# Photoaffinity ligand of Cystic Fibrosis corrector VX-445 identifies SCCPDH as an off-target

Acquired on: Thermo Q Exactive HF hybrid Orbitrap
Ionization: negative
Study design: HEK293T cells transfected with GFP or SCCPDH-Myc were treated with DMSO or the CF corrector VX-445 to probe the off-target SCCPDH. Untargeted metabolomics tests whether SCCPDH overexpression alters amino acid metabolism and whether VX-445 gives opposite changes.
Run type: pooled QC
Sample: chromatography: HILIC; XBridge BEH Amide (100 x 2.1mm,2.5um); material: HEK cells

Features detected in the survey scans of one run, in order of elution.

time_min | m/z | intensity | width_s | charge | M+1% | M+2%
10.87 | 146.961 | 4.4e4 | 22 | - | - | -
10.88 | 176.936 | 3.6e4 | 34 | - | - | -
10.89 | 116.928 | 1.6e5 | 2 | - | - | -
10.90 | 107.025 | 5.5e4 | 10 | 1 | 6 | -
10.90 | 134.047 | 4.8e4 | 6 | - | - | -
10.91 | 314.906 | 3.0e4 | 31 | - | - | -
10.91 | 100.933 | 4.8e4 | 8 | - | - | -
10.92 | 216.928 | 5.0e4 | 32 | - | - | -
10.93 | 132.867 | 7.4e4 | 3 | - | - | -
10.93 | 90.010 | 5.7e4 | 10 | - | - | -
10.93 | 134.047 | 5.6e4 | 12 | - | - | -
10.94 | 353.005 | 1.7e4 | 10 | - | - | -
10.94 | 588.076 | 3.1e4 | 6 | 1 | 22 | -
10.95 | 116.928 | 1.5e5 | 2 | - | - | -
10.96 | 107.025 | 4.8e4 | 3 | - | - | -
10.96 | 91.030 | 2.8e4 | 3 | - | - | -
10.97 | 109.040 | 4.1e4 | 20 | - | - | -
10.98 | 116.928 | 1.5e5 | 1 | - | - | -
10.99 | 91.030 | 2.7e4 | 2 | - | - | -
10.99 | 107.025 | 4.9e4 | 2 | - | - | -
11.00 | 611.146 | 1.2e5 | 7 | 1 | 25 | -
11.00 | 132.867 | 6.6e4 | 2 | - | - | -
11.02 | 89.024 | 1.7e5 | 1 | - | - | -
11.02 | 116.928 | 1.5e5 | 2 | - | - | -
11.02 | 90.010 | 6.0e4 | 7 | - | - | -
11.03 | 91.030 | 3.0e4 | 2 | - | - | -
11.03 | 116.928 | 1.6e5 | 3 | - | - | -
11.04 | 107.025 | 4.9e4 | 2 | - | - | -
11.04 | 109.040 | 3.7e4 | 7 | - | - | -
11.06 | 132.867 | 5.4e4 | 2 | - | - | -
11.06 | 104.025 | 4.4e4 | 35 | - | - | -
11.07 | 132.867 | 7.1e4 | 2 | - | - | -
11.07 | 91.030 | 2.7e4 | 1 | - | - | -
11.09 | 116.928 | 1.5e5 | 1 | - | - | -
11.09 | 91.030 | 2.8e4 | 2 | - | - | -
11.12 | 91.030 | 2.7e4 | 1 | - | - | -
11.14 | 107.025 | 4.8e4 | 11 | - | - | -
11.15 | 116.928 | 1.1e5 | 1 | - | - | -
11.15 | 106.041 | 4.4e4 | 5 | - | - | -
11.15 | 118.966 | 3.2e4 | 31 | - | - | -
11.15 | 226.928 | 7.7e4 | 46 | - | - | -
11.15 | 278.899 | 3.0e4 | 70 | - | - | -
11.15 | 91.030 | 2.7e4 | 2 | - | - | -
11.15 | 362.852 | 1.8e4 | 23 | - | - | -
11.15 | 146.961 | 1.6e5 | 37 | 1 | 3 | -
11.15 | 310.880 | 4.4e4 | 28 | - | - | -
11.15 | 440.839 | 1.7e4 | 9 | - | - | -
11.16 | 116.928 | 1.3e5 | 1 | - | - | -
11.16 | 100.933 | 4.7e4 | 8 | - | - | -
11.16 | 434.873 | 2.0e4 | 10 | - | - | -
11.16 | 248.910 | 4.8e4 | 83 | - | - | -
11.16 | 164.927 | 3.5e4 | 56 | - | - | -
11.16 | 372.902 | 2.7e4 | 25 | - | - | -
11.17 | 134.047 | 4.6e4 | 5 | - | - | -
11.17 | 178.949 | 3.7e4 | 33 | - | - | -
11.17 | 116.928 | 1.4e5 | 1 | - | - | -
11.17 | 304.914 | 9.2e4 | 18 | - | - | -
11.17 | 91.030 | 3.0e4 | 2 | - | - | -
11.18 | 90.010 | 5.6e4 | 3 | - | - | -
11.18 | 100.933 | 4.7e4 | 9 | - | - | -
11.18 | 104.025 | 4.0e4 | 5 | - | - | -
11.18 | 176.960 | 2.3e4 | 18 | - | - | -
11.19 | 208.917 | 3.1e4 | 50 | - | - | -
11.19 | 109.040 | 3.7e4 | 6 | - | - | -
11.20 | 116.928 | 1.2e5 | 3 | - | - | -
11.20 | 90.010 | 5.2e4 | 1 | - | - | -
11.20 | 242.944 | 3.4e4 | 75 | - | - | -
11.20 | 378.868 | 2.9e4 | 30 | - | - | -
11.23 | 320.887 | 1.7e4 | 35 | - | - | -
11.23 | 116.928 | 1.4e5 | 1 | - | - | -
11.23 | 90.010 | 5.8e4 | 3 | - | - | -
11.23 | 134.047 | 5.0e4 | 5 | - | - | -
11.23 | 121.040 | 3.3e4 | 300 | - | - | -
11.23 | 91.030 | 2.8e4 | 3 | - | - | -
11.23 | 116.025 | 2.6e4 | 308 | - | - | -
11.25 | 109.040 | 3.8e4 | 6 | - | - | -
11.26 | 95.025 | 3.5e4 | 4 | - | - | -
11.26 | 91.030 | 3.0e4 | 2 | - | - | -
11.27 | 116.928 | 1.2e5 | 3 | - | - | -
11.27 | 90.010 | 5.6e4 | 4 | - | - | -
11.28 | 104.025 | 3.9e4 | 6 | - | - | -
11.28 | 89.024 | 1.7e5 | 1 | - | - | -
11.28 | 107.025 | 5.1e4 | 2 | - | - | -
11.29 | 109.040 | 3.7e4 | 3 | - | - | -
11.30 | 91.030 | 2.8e4 | 3 | - | - | -
11.32 | 107.025 | 4.9e4 | 1 | - | - | -
11.32 | 100.933 | 4.2e4 | 7 | - | - | -
11.32 | 91.030 | 3.2e4 | 2 | - | - | -
11.32 | 116.025 | 2.5e4 | 12 | - | - | -
11.33 | 90.010 | 5.4e4 | 3 | - | - | -
11.34 | 116.928 | 1.3e5 | 3 | - | - | -
11.34 | 134.047 | 4.7e4 | 5 | - | - | -
11.35 | 95.025 | 3.3e4 | 2 | - | - | -
11.36 | 116.928 | 1.4e5 | 2 | - | - | -
11.36 | 104.025 | 4.0e4 | 5 | 1 | 8 | -
11.37 | 91.030 | 2.8e4 | 2 | - | - | -
11.37 | 121.040 | 3.1e4 | 7 | - | - | -
11.37 | 116.928 | 1.4e5 | 3 | - | - | -
11.37 | 109.040 | 3.6e4 | 3 | - | - | -
11.38 | 90.010 | 5.6e4 | 1 | - | - | -
11.38 | 91.030 | 2.9e4 | 2 | - | - | -
11.39 | 134.047 | 4.5e4 | 2 | - | - | -
11.39 | 104.025 | 3.9e4 | 2 | - | - | -
11.39 | 106.041 | 6.2e4 | 3 | - | - | -
11.41 | 90.010 | 5.4e4 | 2 | - | - | -
11.41 | 604.072 | 3.8e4 | 7 | - | - | -
11.42 | 116.928 | 1.3e5 | 2 | - | - | -
11.42 | 134.047 | 4.2e4 | 1 | - | - | -
11.42 | 109.040 | 4.0e4 | 3 | - | - | -
11.42 | 579.028 | 6.8e4 | 7 | 1 | 20 | 7
11.42 | 91.030 | 2.8e4 | 2 | - | - | -
11.43 | 90.010 | 5.8e4 | 2 | - | - | -
11.43 | 132.867 | 6.6e4 | 8 | - | - | -
11.44 | 91.030 | 2.9e4 | 1 | - | - | -
11.45 | 95.025 | 3.3e4 | 5 | - | - | -
11.45 | 134.047 | 4.5e4 | 3 | - | - | -
11.46 | 116.928 | 1.3e5 | 1 | - | - | -
11.46 | 89.024 | 1.7e5 | 2 | - | - | -
11.47 | 107.025 | 5.2e4 | 11 | - | - | -
11.49 | 91.030 | 2.7e4 | 2 | - | - | -
11.49 | 89.024 | 1.7e5 | 2 | - | - | -
11.49 | 95.025 | 3.2e4 | 5 | - | - | -
11.50 | 132.867 | 5.6e4 | 1 | - | - | -
11.50 | 134.047 | 5.1e4 | 3 | - | - | -
11.50 | 91.030 | 3.1e4 | 2 | - | - | -
11.51 | 78.959 | 1.7e5 | 2 | - | - | -
11.51 | 132.867 | 6.5e4 | 1 | - | - | -
11.54 | 116.928 | 1.3e5 | 3 | - | - | -
11.54 | 89.024 | 1.7e5 | 1 | - | - | -
11.55 | 132.867 | 6.1e4 | 1 | - | - | -
11.55 | 90.010 | 5.6e4 | 9 | - | - | -
11.55 | 91.030 | 3.0e4 | 2 | - | - | -
11.57 | 116.928 | 1.3e5 | 4 | - | - | -
11.58 | 78.959 | 1.7e5 | 1 | - | - | -
11.58 | 132.867 | 6.7e4 | 1 | - | - | -
11.58 | 91.030 | 3.0e4 | 4 | - | - | -
11.59 | 104.025 | 4.7e4 | 18 | - | - | -
11.60 | 132.867 | 7.5e4 | 2 | - | - | -
11.63 | 109.040 | 4.0e4 | 11 | - | - | -
11.65 | 91.030 | 3.1e4 | 1 | - | - | -
11.65 | 107.025 | 5.4e4 | 11 | - | - | -
11.65 | 134.046 | 4.6e4 | 1 | - | - | -
11.66 | 95.025 | 3.5e4 | 9 | - | - | -
11.68 | 132.867 | 7.5e4 | 2 | - | - | -
11.68 | 91.030 | 3.1e4 | 2 | - | - | -
11.68 | 116.928 | 9.9e4 | 2 | - | - | -
11.68 | 134.047 | 5.2e4 | 3 | - | - | -
11.69 | 116.928 | 1.3e5 | 2 | - | - | -
11.71 | 91.030 | 3.0e4 | 5 | - | - | -
11.72 | 134.047 | 4.7e4 | 1 | - | - | -
11.72 | 116.928 | 1.3e5 | 1 | - | - | -
11.72 | 316.897 | 1.9e4 | 115 | - | - | -
11.73 | 90.010 | 5.9e4 | 5 | - | - | -
11.73 | 104.025 | 4.1e4 | 2 | - | - | -
11.75 | 134.047 | 4.7e4 | 2 | - | - | -
11.76 | 78.959 | 1.7e5 | 2 | - | - | -
11.76 | 132.867 | 7.7e4 | 5 | - | - | -
11.78 | 91.030 | 2.9e4 | 1 | - | - | -
11.78 | 121.040 | 3.4e4 | 24 | - | - | -
11.78 | 107.025 | 5.5e4 | 11 | - | - | -
11.79 | 116.928 | 1.3e5 | 6 | - | - | -
11.79 | 104.025 | 4.3e4 | 3 | - | - | -
11.79 | 100.933 | 3.7e4 | 10 | - | - | -
11.79 | 91.030 | 3.0e4 | 3 | - | - | -
11.80 | 109.040 | 4.0e4 | 6 | - | - | -
11.81 | 106.041 | 9.3e4 | 2 | - | - | -
11.81 | 90.010 | 5.7e4 | 3 | - | - | -
11.81 | 134.047 | 4.9e4 | 2 | - | - | -
11.82 | 104.025 | 4.2e4 | 4 | - | - | -
11.82 | 134.047 | 4.9e4 | 2 | - | - | -
11.84 | 132.867 | 7.7e4 | 7 | - | - | -
11.84 | 426.023 | 3.0e4 | 129 | - | - | -
11.85 | 95.025 | 3.7e4 | 38 | - | - | -
11.85 | 91.030 | 3.1e4 | 3 | - | - | -
11.85 | 109.040 | 3.6e4 | 1 | - | - | -
11.87 | 89.024 | 1.7e5 | 1 | - | - | -
11.87 | 116.928 | 1.3e5 | 3 | - | - | -
11.88 | 104.025 | 4.0e4 | 1 | - | - | -
11.88 | 109.040 | 3.5e4 | 2 | - | - | -
11.89 | 89.024 | 1.7e5 | 3 | - | - | -
11.89 | 134.047 | 4.8e4 | 5 | - | - | -
11.89 | 91.030 | 3.1e4 | 2 | - | - | -
11.90 | 100.933 | 3.6e4 | 7 | - | - | -
11.90 | 121.040 | 3.4e4 | 12 | - | - | -
11.90 | 106.041 | 3.9e4 | 3 | - | - | -
11.90 | 116.928 | 1.3e5 | 1 | - | - | -
11.90 | 104.025 | 4.1e4 | 1 | - | - | -
11.91 | 338.989 | 2.3e4 | 15 | - | - | -
11.92 | 132.867 | 7.5e4 | 3 | - | - | -
11.93 | 104.025 | 4.0e4 | 3 | - | - | -
11.94 | 116.928 | 1.4e5 | 2 | - | - | -
11.94 | 106.041 | 5.2e4 | 4 | - | - | -
11.94 | 90.010 | 6.0e4 | 6 | - | - | -
11.95 | 132.867 | 5.9e4 | 1 | - | - | -
11.96 | 91.030 | 3.1e4 | 4 | - | - | -
11.97 | 78.959 | 1.7e5 | 2 | - | - | -
11.97 | 134.047 | 5.4e4 | 4 | - | - | -
11.97 | 104.025 | 3.9e4 | 1 | - | - | -
11.98 | 91.030 | 3.4e4 | 3 | - | - | -
12.00 | 104.025 | 4.5e4 | 2 | - | - | -
12.00 | 132.867 | 8.5e4 | 4 | - | - | -
12.01 | 104.025 | 4.1e4 | 2 | - | - | -
12.02 | 89.024 | 1.7e5 | 2 | - | - | -
12.02 | 134.047 | 5.3e4 | 2 | - | - | -
12.03 | 116.928 | 1.2e5 | 1 | - | - | -
12.03 | 91.030 | 3.1e4 | 2 | - | - | -
12.03 | 107.025 | 5.5e4 | 8 | - | - | -
12.03 | 100.933 | 3.6e4 | 40 | - | - | -
12.05 | 90.010 | 5.5e4 | 1 | - | - | -
12.05 | 91.030 | 3.0e4 | 2 | - | - | -
12.06 | 116.928 | 1.2e5 | 1 | - | - | -
12.07 | 78.959 | 1.7e5 | 2 | - | - | -
12.08 | 106.041 | 7.0e4 | 25 | - | - | -
12.08 | 107.025 | 5.3e4 | 4 | - | - | -
12.08 | 104.025 | 4.6e4 | 8 | - | - | -
12.08 | 78.959 | 1.7e5 | 2 | - | - | -
12.08 | 90.010 | 5.7e4 | 3 | 1 | 6 | -
12.09 | 132.867 | 7.3e4 | 3 | - | - | -
12.09 | 91.030 | 3.0e4 | 2 | - | - | -
12.10 | 109.040 | 4.0e4 | 6 | - | - | -
12.11 | 90.010 | 5.9e4 | 5 | - | - | -
12.13 | 116.928 | 1.2e5 | 1 | - | - | -
12.13 | 107.025 | 5.1e4 | 1 | - | - | -
12.13 | 91.030 | 3.2e4 | 2 | - | - | -
12.13 | 93.009 | 2.5e4 | 331 | - | - | -
12.14 | 116.928 | 1.2e5 | 1 | - | - | -
12.14 | 121.040 | 3.6e4 | 11 | - | - | -
12.14 | 91.030 | 3.0e4 | 2 | - | - | -
12.15 | 134.047 | 4.9e4 | 3 | - | - | -
12.16 | 78.959 | 1.6e5 | 2 | - | - | -
12.16 | 116.928 | 1.2e5 | 1 | - | - | -
12.18 | 107.025 | 5.3e4 | 5 | - | - | -
12.18 | 132.867 | 8.3e4 | 5 | - | - | -
12.19 | 78.959 | 1.7e5 | 3 | - | - | -
12.19 | 134.047 | 4.9e4 | 2 | - | - | -
12.20 | 134.047 | 4.8e4 | 1 | 1 | 10 | -
12.21 | 78.959 | 1.7e5 | 1 | - | - | -
12.21 | 116.928 | 1.3e5 | 4 | - | - | -
12.23 | 116.928 | 1.2e5 | 2 | - | - | -
12.25 | 132.867 | 7.3e4 | 1 | - | - | -
12.25 | 90.010 | 6.4e4 | 4 | - | - | -
12.25 | 104.025 | 4.3e4 | 6 | - | - | -
12.26 | 107.025 | 5.5e4 | 3 | 1 | 8 | -
12.27 | 132.867 | 8.8e4 | 1 | - | - | -
12.27 | 134.047 | 4.9e4 | 3 | - | - | -
12.27 | 91.030 | 3.0e4 | 4 | - | - | -
12.27 | 121.040 | 3.2e4 | 4 | - | - | -
12.29 | 78.959 | 1.7e5 | 1 | - | - | -
12.29 | 109.040 | 4.2e4 | 13 | - | - | -
12.30 | 90.010 | 5.8e4 | 3 | - | - | -
12.30 | 78.959 | 1.7e5 | 4 | - | - | -
12.30 | 116.928 | 1.2e5 | 4 | - | - | -
12.30 | 134.047 | 5.2e4 | 4 | - | - | -
12.30 | 107.025 | 5.6e4 | 6 | - | - | -
12.32 | 90.010 | 5.7e4 | 2 | - | - | -
12.33 | 116.928 | 1.2e5 | 2 | - | - | -
12.34 | 104.025 | 4.6e4 | 7 | - | - | -
12.35 | 78.959 | 1.6e5 | 2 | - | - | -
12.36 | 109.040 | 4.0e4 | 5 | - | - | -
12.36 | 91.030 | 3.1e4 | 1 | - | - | -
12.37 | 132.867 | 8.9e4 | 8 | - | - | -
12.37 | 90.010 | 5.9e4 | 2 | - | - | -
12.37 | 134.047 | 5.1e4 | 2 | - | - | -
12.38 | 116.928 | 1.2e5 | 1 | - | - | -
12.38 | 134.047 | 4.9e4 | 1 | - | - | -
12.39 | 90.010 | 6.0e4 | 1 | - | - | -
12.39 | 121.040 | 3.6e4 | 7 | - | - | -
12.39 | 91.030 | 3.4e4 | 2 | - | - | -
12.39 | 116.928 | 1.2e5 | 4 | - | - | -
12.40 | 107.025 | 5.5e4 | 1 | - | - | -
12.40 | 104.025 | 4.5e4 | 5 | - | - | -
12.40 | 89.024 | 1.6e5 | 1 | - | - | -
12.40 | 90.010 | 5.5e4 | 1 | - | - | -
12.40 | 134.047 | 5.3e4 | 4 | - | - | -
12.41 | 90.010 | 5.3e4 | 1 | - | - | -
12.42 | 78.959 | 1.7e5 | 6 | - | - | -
12.43 | 106.041 | 6.0e4 | 3 | - | - | -
12.44 | 121.040 | 3.5e4 | 5 | - | - | -
12.44 | 91.030 | 3.0e4 | 2 | - | - | -
12.46 | 116.928 | 9.6e4 | 1 | - | - | -
12.46 | 91.030 | 3.0e4 | 1 | - | - | -
12.47 | 106.041 | 5.2e4 | 1 | - | - | -
12.48 | 78.959 | 1.6e5 | 2 | - | - | -
12.48 | 134.047 | 5.2e4 | 1 | - | - | -
12.48 | 146.938 | 4.0e4 | 5 | - | - | -
12.49 | 89.024 | 1.7e5 | 2 | - | - | -
12.49 | 90.010 | 5.8e4 | 7 | - | - | -
12.49 | 109.040 | 4.3e4 | 3 | - | - | -
12.50 | 116.928 | 1.2e5 | 3 | - | - | -
12.50 | 91.030 | 3.3e4 | 2 | - | - | -
12.51 | 104.025 | 4.2e4 | 2 | - | - | -
12.52 | 134.047 | 5.2e4 | 3 | - | - | -
12.53 | 78.959 | 1.6e5 | 6 | - | - | -
12.53 | 116.928 | 1.1e5 | 2 | - | - | -
12.53 | 91.030 | 3.3e4 | 2 | - | - | -
12.54 | 106.041 | 7.4e4 | 3 | - | - | -
12.54 | 104.025 | 4.2e4 | 3 | - | - | -
12.55 | 121.040 | 3.6e4 | 3 | - | - | -
12.55 | 134.047 | 5.1e4 | 5 | - | - | -
12.55 | 132.867 | 9.3e4 | 10 | - | - | -
12.55 | 109.040 | 4.3e4 | 10 | - | - | -
12.57 | 91.030 | 2.9e4 | 2 | - | - | -
12.57 | 116.928 | 1.1e5 | 3 | - | - | -
12.58 | 106.041 | 5.8e4 | 3 | - | - | -
12.58 | 89.025 | 1.6e5 | 1 | - | - | -
12.59 | 132.867 | 7.7e4 | 2 | - | - | -
12.59 | 78.959 | 1.6e5 | 3 | - | - | -
12.60 | 104.025 | 4.1e4 | 1 | - | - | -
12.60 | 116.928 | 1.1e5 | 1 | - | - | -
12.61 | 90.010 | 6.0e4 | 11 | - | - | -
12.61 | 132.867 | 8.4e4 | 2 | - | - | -
12.61 | 90.010 | 6.0e4 | 2 | - | - | -
12.61 | 91.030 | 3.2e4 | 3 | - | - | -
12.62 | 84.009 | 2.5e4 | 41 | - | - | -
12.62 | 116.928 | 1.1e5 | 2 | - | - | -
12.63 | 134.047 | 5.2e4 | 3 | - | - | -
12.64 | 78.959 | 1.6e5 | 1 | - | - | -
12.64 | 116.928 | 1.1e5 | 3 | - | - | -
12.64 | 146.961 | 4.6e4 | 46 | - | - | -
12.65 | 107.025 | 5.5e4 | 15 | - | - | -
12.66 | 78.959 | 1.5e5 | 1 | - | - | -
12.66 | 132.867 | 9.5e4 | 3 | - | - | -
12.66 | 78.959 | 1.6e5 | 1 | - | - | -
12.67 | 91.030 | 3.3e4 | 4 | - | - | -
12.68 | 95.025 | 4.0e4 | 24 | - | - | -
12.69 | 121.040 | 3.7e4 | 26 | - | - | -
12.70 | 132.867 | 9.4e4 | 3 | - | - | -
12.70 | 134.047 | 5.1e4 | 2 | - | - | -
12.70 | 78.959 | 1.6e5 | 3 | - | - | -
12.71 | 116.928 | 1.0e5 | 1 | - | - | -
12.72 | 109.040 | 4.2e4 | 11 | - | - | -
12.73 | 116.928 | 1.2e5 | 2 | - | - | -
12.74 | 107.025 | 5.1e4 | 1 | - | - | -
12.75 | 132.867 | 9.5e4 | 9 | - | - | -
12.77 | 106.041 | 6.8e4 | 9 | - | - | -
12.77 | 91.030 | 3.3e4 | 3 | - | - | -
12.77 | 93.009 | 2.5e4 | 52 | - | - | -
12.79 | 90.010 | 6.0e4 | 3 | - | - | -
12.80 | 116.928 | 1.1e5 | 2 | - | - | -
12.80 | 107.025 | 5.3e4 | 4 | - | - | -
12.80 | 134.047 | 5.3e4 | 4 | - | - | -
12.81 | 91.030 | 3.0e4 | 1 | - | - | -
12.82 | 134.047 | 5.1e4 | 2 | 1 | 8 | -
12.82 | 91.030 | 2.9e4 | 1 | - | - | -
12.82 | 116.928 | 9.9e4 | 1 | - | - | -
12.83 | 107.025 | 5.6e4 | 2 | - | - | -
12.83 | 116.928 | 1.1e5 | 4 | - | - | -
12.83 | 104.025 | 4.2e4 | 3 | - | - | -
12.84 | 89.025 | 1.7e5 | 3 | - | - | -
12.85 | 91.030 | 2.9e4 | 1 | - | - | -
12.86 | 134.047 | 4.8e4 | 2 | - | - | -
12.86 | 109.040 | 3.9e4 | 2 | - | - | -
12.86 | 91.030 | 2.9e4 | 1 | - | - | -
12.89 | 90.010 | 6.7e4 | 6 | - | - | -
12.89 | 134.047 | 6.0e4 | 2 | - | - | -
12.89 | 107.025 | 5.8e4 | 8 | - | - | -
12.89 | 91.030 | 3.2e4 | 2 | - | - | -
12.90 | 116.928 | 1.1e5 | 1 | - | - | -
12.92 | 91.030 | 3.2e4 | 1 | - | - | -
12.93 | 116.928 | 1.1e5 | 3 | - | - | -
12.94 | 547.958 | 5.5e4 | 312 | - | - | -
12.94 | 91.030 | 3.0e4 | 1 | - | - | -
12.94 | 134.047 | 4.7e4 | 1 | - | - | -
12.95 | 78.959 | 1.5e5 | 2 | - | - | -
12.96 | 132.867 | 9.5e4 | 5 | - | - | -
12.96 | 104.025 | 4.6e4 | 14 | - | - | -
12.96 | 134.047 | 5.7e4 | 2 | - | - | -
12.97 | 132.867 | 9.7e4 | 1 | - | - | -
12.97 | 91.030 | 3.4e4 | 2 | - | - | -
12.99 | 116.928 | 1.1e5 | 3 | - | - | -
13.00 | 106.041 | 7.0e4 | 10 | - | - | -
13.00 | 109.040 | 4.4e4 | 8 | - | - | -
13.00 | 146.938 | 4.3e4 | 18 | - | - | -
13.01 | 78.959 | 1.6e5 | 6 | - | - | -
13.01 | 116.928 | 1.0e5 | 3 | - | - | -
13.01 | 90.010 | 5.2e4 | 1 | - | - | -
13.01 | 134.047 | 5.4e4 | 2 | - | - | -
13.02 | 95.025 | 3.4e4 | 2 | - | - | -
13.02 | 91.030 | 3.2e4 | 2 | - | - | -
13.02 | 134.047 | 5.6e4 | 2 | - | - | -
13.03 | 121.040 | 3.5e4 | 3 | - | - | -
13.03 | 107.025 | 5.8e4 | 6 | - | - | -
13.05 | 91.030 | 3.3e4 | 2 | - | - | -
13.06 | 90.010 | 6.0e4 | 8 | - | - | -
13.07 | 78.959 | 1.5e5 | 6 | - | - | -
13.07 | 132.867 | 9.5e4 | 8 | - | - | -
13.07 | 91.030 | 3.2e4 | 1 | - | - | -
13.09 | 89.025 | 1.7e5 | 3 | - | - | -
13.09 | 91.030 | 2.8e4 | 1 | - | - | -
13.11 | 134.047 | 4.8e4 | 1 | - | - | -
13.11 | 91.030 | 3.2e4 | 2 | - | - | -
13.12 | 116.928 | 1.1e5 | 2 | - | - | -
13.13 | 132.867 | 8.2e4 | 1 | - | - | -
13.13 | 107.025 | 6.0e4 | 5 | - | - | -
13.13 | 104.025 | 4.5e4 | 3 | - | - | -
13.13 | 91.030 | 3.1e4 | 2 | - | - | -
13.14 | 121.040 | 3.5e4 | 9 | - | - | -
13.15 | 132.867 | 8.5e4 | 1 | - | - | -
13.16 | 116.928 | 1.1e5 | 5 | - | - | -
13.16 | 100.933 | 2.3e4 | 25 | - | - | -
